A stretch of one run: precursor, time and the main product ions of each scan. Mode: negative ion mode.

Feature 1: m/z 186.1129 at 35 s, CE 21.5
strong (>30%): 125.0960 186.1127
medium (5-30%): 71.0639 71.0677 141.9034 142.8972 142.9135 158.8922
weak (<5%): 52.9647 71.0560 100.9318 127.8890

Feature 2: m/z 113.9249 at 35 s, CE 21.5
strong (>30%): 113.9249
medium (5-30%): 68.9942 69.9976 97.9298
weak (<5%): 69.9375

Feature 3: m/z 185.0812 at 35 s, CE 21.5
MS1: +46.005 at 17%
strong (>30%): 140.8987 141.0912 156.8937 185.0813
medium (5-30%): 75.0586 103.1059 125.0958 140.8664

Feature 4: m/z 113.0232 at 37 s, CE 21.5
strong (>30%): 68.9942

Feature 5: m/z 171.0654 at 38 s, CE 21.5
strong (>30%): 114.9324 115.9198 127.0750 171.0653
medium (5-30%): 51.9816 97.9293 109.0644 113.9249 127.1115

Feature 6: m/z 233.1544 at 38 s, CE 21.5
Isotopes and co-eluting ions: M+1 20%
strong (>30%): 233.1543
weak (<5%): 83.0487 116.1581 124.1128 188.9414 198.8985 201.9786 231.1096

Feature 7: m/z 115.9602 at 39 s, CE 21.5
strong (>30%): 99.9243
medium (5-30%): 71.0647

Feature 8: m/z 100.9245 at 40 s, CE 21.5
strong (>30%): 100.9246
weak (<5%): 83.9293

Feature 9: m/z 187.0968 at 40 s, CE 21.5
strong (>30%): 125.0958 187.0970
medium (5-30%): 99.9242 113.9250 115.9194 116.9268 142.8971 143.8981 158.8923 159.8935
weak (<5%): 54.9773 97.9302 158.8715

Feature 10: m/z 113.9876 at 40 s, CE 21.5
strong (>30%): 68.9943 69.9976 97.9298
medium (5-30%): 113.9877

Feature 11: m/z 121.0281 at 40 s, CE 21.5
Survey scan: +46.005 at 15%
strong (>30%): 121.0282
medium (5-30%): 71.0637 71.0675 94.0285 100.9245
weak (<5%): 64.9627 71.0555

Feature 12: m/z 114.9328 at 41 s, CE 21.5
strong (>30%): 99.9243 114.9327
medium (5-30%): 68.9943 97.9300
weak (<5%): 71.0487 85.9777

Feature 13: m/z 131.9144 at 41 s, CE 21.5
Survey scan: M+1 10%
strong (>30%): 115.9194
medium (5-30%): 99.9243 100.9321

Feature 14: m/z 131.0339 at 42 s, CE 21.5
strong (>30%): 87.0438 99.9244 113.9249
medium (5-30%): 70.9406 85.0643 131.0338
weak (<5%): 67.0659 87.9873

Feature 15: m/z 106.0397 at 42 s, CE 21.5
strong (>30%): 71.0624 71.0664 89.9242 106.0394
medium (5-30%): 71.0551 93.0000

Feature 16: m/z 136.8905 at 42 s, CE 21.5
strong (>30%): 136.8905
medium (5-30%): 93.0331

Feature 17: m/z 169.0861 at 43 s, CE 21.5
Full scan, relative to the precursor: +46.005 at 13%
strong (>30%): 125.0960 169.0867
medium (5-30%): 65.0302 125.0600

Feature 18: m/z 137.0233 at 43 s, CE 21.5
strong (>30%): 93.0332 137.0236
medium (5-30%): 68.0902

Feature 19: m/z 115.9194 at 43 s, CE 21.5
strong (>30%): 115.9194
medium (5-30%): 99.9243
weak (<5%): 70.3025

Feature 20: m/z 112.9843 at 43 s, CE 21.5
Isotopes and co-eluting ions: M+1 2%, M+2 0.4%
strong (>30%): 68.9942
medium (5-30%): 112.9842
weak (<5%): 70.4653

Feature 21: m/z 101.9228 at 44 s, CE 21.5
strong (>30%): 99.9244 101.9227

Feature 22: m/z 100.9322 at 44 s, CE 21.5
strong (>30%): 100.9321
weak (<5%): 70.9195

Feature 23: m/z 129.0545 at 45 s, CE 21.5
strong (>30%): 84.9836 85.0279 99.9243
medium (5-30%): 73.0949 97.9297 126.0088 129.0542

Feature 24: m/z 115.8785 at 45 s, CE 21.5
strong (>30%): 99.9243
medium (5-30%): 71.0616 71.0658

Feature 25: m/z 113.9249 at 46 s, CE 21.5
strong (>30%): 113.9249
medium (5-30%): 68.9942 69.9976 97.9297
weak (<5%): 57.0326 97.0618

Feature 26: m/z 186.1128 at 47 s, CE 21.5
strong (>30%): 125.0959 186.1127
medium (5-30%): 71.0635 71.0675 99.9244 139.8878 142.8965 158.8923
weak (<5%): 75.9641 84.9317 102.0819 120.1073 127.8877

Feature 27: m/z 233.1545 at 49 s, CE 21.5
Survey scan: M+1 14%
strong (>30%): 233.1543
weak (<5%): 81.9110 83.0488 93.9618 188.9425

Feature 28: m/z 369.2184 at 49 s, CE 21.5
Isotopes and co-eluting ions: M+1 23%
strong (>30%): 58.9550 157.1698 195.9148 295.1824

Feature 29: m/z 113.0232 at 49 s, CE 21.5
strong (>30%): 68.9942

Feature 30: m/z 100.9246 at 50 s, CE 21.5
strong (>30%): 100.9246
weak (<5%): 83.9293

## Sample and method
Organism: Solanum lycopersicum
Acquired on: Thermo Q Exactive Plus Orbitrap
Preparation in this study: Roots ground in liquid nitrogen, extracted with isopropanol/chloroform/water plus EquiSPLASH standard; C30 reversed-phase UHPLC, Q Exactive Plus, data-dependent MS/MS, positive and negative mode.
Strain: Moneymaker
Extract: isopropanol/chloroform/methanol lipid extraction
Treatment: control (no waterlogging)
Method: C30 reversed phase, negative mode
Material: roots
Title: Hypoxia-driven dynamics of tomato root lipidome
